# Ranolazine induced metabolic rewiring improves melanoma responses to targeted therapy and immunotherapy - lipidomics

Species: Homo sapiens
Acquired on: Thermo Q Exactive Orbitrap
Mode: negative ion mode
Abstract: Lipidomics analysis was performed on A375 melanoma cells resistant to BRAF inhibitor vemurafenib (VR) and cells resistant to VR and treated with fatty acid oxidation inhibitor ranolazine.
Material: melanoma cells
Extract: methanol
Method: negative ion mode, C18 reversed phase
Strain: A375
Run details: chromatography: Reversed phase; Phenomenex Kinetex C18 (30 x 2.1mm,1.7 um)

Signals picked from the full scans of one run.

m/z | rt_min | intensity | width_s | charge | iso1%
675.669 | 3.85 | 2.7e4 | 5 | - | -
178.098 | 3.86 | 3.9e4 | 10 | - | -
267.172 | 3.86 | 3.2e4 | 6 | - | -
353.307 | 3.86 | 3.2e4 | 3 | - | -
236.141 | 3.86 | 3.0e4 | 5 | - | -
228.161 | 3.87 | 1.4e5 | 11 | - | -
286.167 | 3.87 | 1.2e5 | 11 | - | -
153.103 | 3.87 | 1.2e5 | 11 | - | -
212.129 | 3.87 | 1.0e5 | 11 | - | -
269.151 | 3.87 | 9.3e4 | 11 | - | -
150.067 | 3.87 | 8.7e4 | 11 | - | -
157.098 | 3.87 | 8.3e4 | 11 | - | -
198.113 | 3.87 | 7.3e4 | 11 | - | -
182.082 | 3.87 | 7.1e4 | 11 | - | -
181.098 | 3.87 | 6.7e4 | 11 | - | -
139.087 | 3.87 | 5.8e4 | 11 | - | -
171.113 | 3.87 | 5.3e4 | 11 | - | -
143.045 | 3.87 | 5.3e4 | 11 | - | -
225.125 | 3.87 | 5.2e4 | 11 | - | -
221.130 | 3.87 | 5.2e4 | 10 | - | -
171.066 | 3.87 | 5.1e4 | 68 | - | -
150.055 | 3.87 | 5.1e4 | 13 | - | -
928.954 | 3.87 | 5.0e4 | 6 | - | -
261.146 | 3.87 | 4.6e4 | 11 | - | -
193.098 | 3.87 | 4.6e4 | 10 | - | -
157.061 | 3.87 | 4.2e4 | 10 | - | -
165.066 | 3.87 | 4.2e4 | 10 | - | -
153.066 | 3.87 | 4.0e4 | 10 | - | -
196.098 | 3.87 | 3.9e4 | 9 | - | -
200.129 | 3.87 | 3.9e4 | 9 | - | -
533.298 | 3.87 | 3.7e4 | 24 | - | -
238.145 | 3.87 | 3.5e4 | 10 | - | -
155.082 | 3.87 | 3.5e4 | 10 | - | -
425.365 | 3.87 | 3.4e4 | 7 | - | -
165.103 | 3.87 | 2.9e4 | 9 | - | -
209.130 | 3.87 | 8.2e4 | 11 | - | -
272.151 | 3.87 | 5.8e4 | 11 | - | -
151.087 | 3.87 | 5.1e4 | 11 | - | -
207.114 | 3.87 | 4.7e4 | 11 | - | -
168.066 | 3.87 | 4.5e4 | 11 | - | -
194.118 | 3.87 | 4.4e4 | 10 | - | -
144.066 | 3.87 | 3.8e4 | 11 | - | -
178.087 | 3.87 | 3.3e4 | 9 | - | -
261.135 | 3.87 | 2.8e4 | 6 | - | -
137.060 | 3.88 | 3.8e4 | 61 | - | -
148.076 | 3.89 | 1.5e5 | 11 | - | -
223.145 | 3.89 | 1.0e5 | 11 | - | -
745.783 | 3.89 | 8.2e4 | 6 | 1 | 50
325.239 | 3.89 | 4.5e4 | 64 | - | -
255.136 | 3.89 | 4.1e4 | 10 | - | -
231.143 | 3.89 | 4.0e4 | 9 | - | -
158.082 | 3.89 | 4.4e4 | 11 | - | -
138.055 | 3.89 | 3.8e4 | 10 | - | -
189.113 | 3.90 | 3.8e4 | 5 | - | -
137.071 | 3.91 | 1.3e5 | 11 | - | -
157.050 | 3.91 | 9.4e4 | 90 | - | -
152.071 | 3.91 | 8.8e4 | 11 | - | -
169.098 | 3.91 | 8.6e4 | 11 | - | -
195.114 | 3.91 | 6.7e4 | 11 | - | -
180.103 | 3.91 | 5.7e4 | 11 | - | -
197.129 | 3.91 | 5.7e4 | 11 | - | -
197.082 | 3.91 | 5.3e4 | 65 | - | -
186.113 | 3.91 | 4.8e4 | 11 | - | -
289.166 | 3.91 | 3.9e4 | 63 | - | -
214.109 | 3.91 | 3.6e4 | 10 | - | -
214.189 | 3.91 | 3.4e4 | 12 | - | -
311.115 | 3.91 | 3.3e4 | 12 | - | -
256.200 | 3.91 | 3.2e4 | 7 | - | -
224.141 | 3.91 | 2.9e4 | 8 | - | -
141.091 | 3.91 | 2.9e4 | 5 | - | -
421.211 | 3.91 | 2.9e4 | 3 | - | -
241.145 | 3.91 | 7.6e4 | 84 | - | -
759.798 | 3.91 | 7.4e4 | 5 | 1 | 51
139.076 | 3.91 | 6.3e4 | 66 | - | -
341.161 | 3.91 | 6.2e4 | 70 | - | -
417.251 | 3.91 | 4.8e4 | 62 | - | -
188.129 | 3.91 | 4.7e4 | 11 | - | -
517.266 | 3.91 | 4.6e4 | 63 | - | -
969.998 | 3.91 | 4.5e4 | 7 | 1 | 77
427.234 | 3.91 | 4.0e4 | 62 | - | -
353.162 | 3.91 | 3.3e4 | 3 | - | -
199.097 | 3.92 | 9.4e4 | 116 | - | -
227.129 | 3.92 | 8.5e4 | 118 | - | -
153.091 | 3.92 | 7.0e4 | 74 | - | -
213.113 | 3.92 | 5.8e4 | 71 | - | -
311.151 | 3.92 | 5.0e4 | 63 | - | -
313.203 | 3.92 | 3.9e4 | 61 | - | -
349.188 | 3.92 | 3.4e4 | 59 | - | -
250.145 | 3.92 | 3.4e4 | 10 | - | -
367.286 | 3.92 | 2.9e4 | 25 | - | -
274.139 | 3.92 | 2.9e4 | 7 | - | -
789.552 | 3.92 | 2.9e4 | 3 | - | -
227.093 | 3.93 | 8.4e4 | 101 | - | -
327.146 | 3.93 | 7.3e4 | 83 | - | -
283.119 | 3.93 | 7.2e4 | 79 | - | -
327.218 | 3.93 | 5.4e4 | 65 | - | -
333.193 | 3.93 | 5.1e4 | 66 | - | -
299.223 | 3.93 | 4.6e4 | 63 | - | -
245.140 | 3.93 | 4.6e4 | 68 | - | -
417.177 | 3.93 | 4.4e4 | 61 | - | -
253.181 | 3.93 | 4.3e4 | 63 | - | -
208.098 | 3.93 | 4.0e4 | 10 | - | -
226.109 | 3.93 | 3.5e4 | 10 | - | -
429.177 | 3.93 | 3.5e4 | 17 | - | -
515.250 | 3.93 | 3.4e4 | 29 | - | -
439.380 | 3.93 | 3.4e4 | 54 | - | -
391.306 | 3.93 | 3.3e4 | 11 | - | -
499.256 | 3.93 | 3.2e4 | 15 | - | -
529.265 | 3.93 | 3.2e4 | 11 | - | -
297.208 | 3.93 | 3.2e4 | 16 | - | -
329.234 | 3.93 | 3.2e4 | 10 | - | -
495.443 | 3.93 | 3.2e4 | 13 | - | -
453.235 | 3.93 | 3.2e4 | 7 | - | -
475.293 | 3.93 | 3.1e4 | 21 | - | -
168.103 | 3.93 | 8.7e4 | 11 | - | -
216.124 | 3.93 | 7.7e4 | 11 | - | -
183.114 | 3.93 | 7.1e4 | 11 | - | -
167.082 | 3.93 | 6.8e4 | 11 | - | -
228.124 | 3.93 | 6.6e4 | 11 | - | -
214.145 | 3.93 | 6.3e4 | 11 | - | -
164.082 | 3.93 | 6.0e4 | 11 | - | -
170.082 | 3.93 | 5.7e4 | 11 | - | -
172.097 | 3.93 | 5.7e4 | 11 | - | -
210.114 | 3.93 | 4.8e4 | 11 | - | -
244.156 | 3.93 | 4.7e4 | 11 | - | -
211.098 | 3.93 | 4.7e4 | 66 | - | -
288.183 | 3.93 | 4.7e4 | 11 | - | -
355.214 | 3.93 | 4.6e4 | 62 | - | -
369.156 | 3.93 | 4.3e4 | 61 | - | -
141.066 | 3.93 | 4.3e4 | 11 | - | -
242.140 | 3.93 | 4.3e4 | 11 | - | -
231.135 | 3.93 | 4.3e4 | 11 | - | -
222.125 | 3.93 | 4.2e4 | 10 | - | -
255.161 | 3.93 | 4.0e4 | 62 | - | -
360.240 | 3.93 | 3.9e4 | 38 | - | -
325.130 | 3.93 | 3.7e4 | 63 | - | -
200.093 | 3.93 | 3.6e4 | 61 | - | -
268.156 | 3.93 | 3.5e4 | 10 | - | -
477.235 | 3.93 | 3.5e4 | 21 | - | -
248.141 | 3.93 | 3.5e4 | 10 | - | -
455.266 | 3.93 | 3.4e4 | 22 | - | -
353.307 | 3.93 | 3.4e4 | 48 | - | -
257.213 | 3.93 | 3.3e4 | 54 | - | -
329.176 | 3.93 | 3.3e4 | 19 | - | -
194.049 | 3.93 | 3.3e4 | 26 | - | -
425.365 | 3.93 | 3.2e4 | 15 | - | -
397.260 | 3.93 | 3.0e4 | 9 | - | -
243.160 | 3.94 | 1.0e5 | 121 | - | -
201.077 | 3.94 | 9.7e4 | 99 | - | -
229.145 | 3.94 | 9.4e4 | 136 | - | -
139.006 | 3.94 | 8.8e4 | 71 | - | -
271.156 | 3.94 | 5.9e4 | 69 | - | -
343.213 | 3.94 | 5.6e4 | 67 | - | -
257.176 | 3.94 | 5.3e4 | 66 | - | -
195.102 | 3.94 | 5.1e4 | 66 | - | -
309.174 | 3.94 | 4.6e4 | 62 | - | -
169.050 | 3.94 | 4.1e4 | 61 | - | -
164.071 | 3.94 | 4.1e4 | 11 | - | -
377.219 | 3.94 | 4.0e4 | 60 | - | -
151.051 | 3.94 | 4.0e4 | 10 | - | -
151.076 | 3.94 | 3.9e4 | 63 | - | -
788.833 | 3.94 | 3.8e4 | 5 | - | -
419.194 | 3.94 | 3.8e4 | 22 | - | -
145.086 | 3.94 | 3.6e4 | 12 | - | -
165.837 | 3.94 | 3.5e4 | 26 | - | -
385.152 | 3.94 | 3.4e4 | 20 | - | -
491.252 | 3.94 | 3.4e4 | 15 | - | -
441.287 | 3.94 | 3.2e4 | 5 | - | -
177.092 | 3.94 | 3.1e4 | 20 | - | -
411.203 | 3.94 | 3.1e4 | 11 | - | -
301.094 | 3.94 | 3.0e4 | 4 | - | -
533.262 | 3.94 | 2.8e4 | 3 | - | -
216.096 | 3.94 | 2.7e4 | 11 | - | -
155.071 | 3.95 | 1.3e5 | 112 | - | -
185.081 | 3.95 | 1.1e5 | 96 | - | -
297.154 | 3.95 | 8.6e4 | 62 | - | -
255.124 | 3.95 | 8.2e4 | 109 | - | -
411.158 | 3.95 | 7.7e4 | 53 | - | -
187.061 | 3.95 | 6.8e4 | 70 | - | -
413.219 | 3.95 | 6.7e4 | 76 | - | -
433.245 | 3.95 | 6.3e4 | 73 | - | -
209.949 | 3.95 | 5.4e4 | 28 | - | -
311.224 | 3.95 | 5.0e4 | 66 | - | -
345.193 | 3.95 | 4.6e4 | 62 | - | -
167.071 | 3.95 | 4.3e4 | 63 | - | -
290.970 | 3.95 | 4.2e4 | 15 | - | -
189.861 | 3.95 | 4.1e4 | 14 | - | -
281.140 | 3.95 | 4.1e4 | 63 | - | -
263.950 | 3.95 | 4.0e4 | 55 | - | -
441.250 | 3.95 | 4.0e4 | 61 | - | -
325.202 | 3.95 | 3.8e4 | 61 | - | -
461.277 | 3.95 | 3.6e4 | 54 | - | -
447.261 | 3.95 | 3.4e4 | 48 | - | -
355.250 | 3.95 | 3.4e4 | 26 | - | -
441.214 | 3.95 | 3.4e4 | 55 | - | -
214.153 | 3.95 | 3.3e4 | 19 | - | -
487.219 | 3.95 | 3.3e4 | 9 | - | -
467.375 | 3.95 | 3.3e4 | 50 | - | -
205.160 | 3.95 | 3.2e4 | 5 | - | -
435.261 | 3.95 | 3.0e4 | 15 | - | -
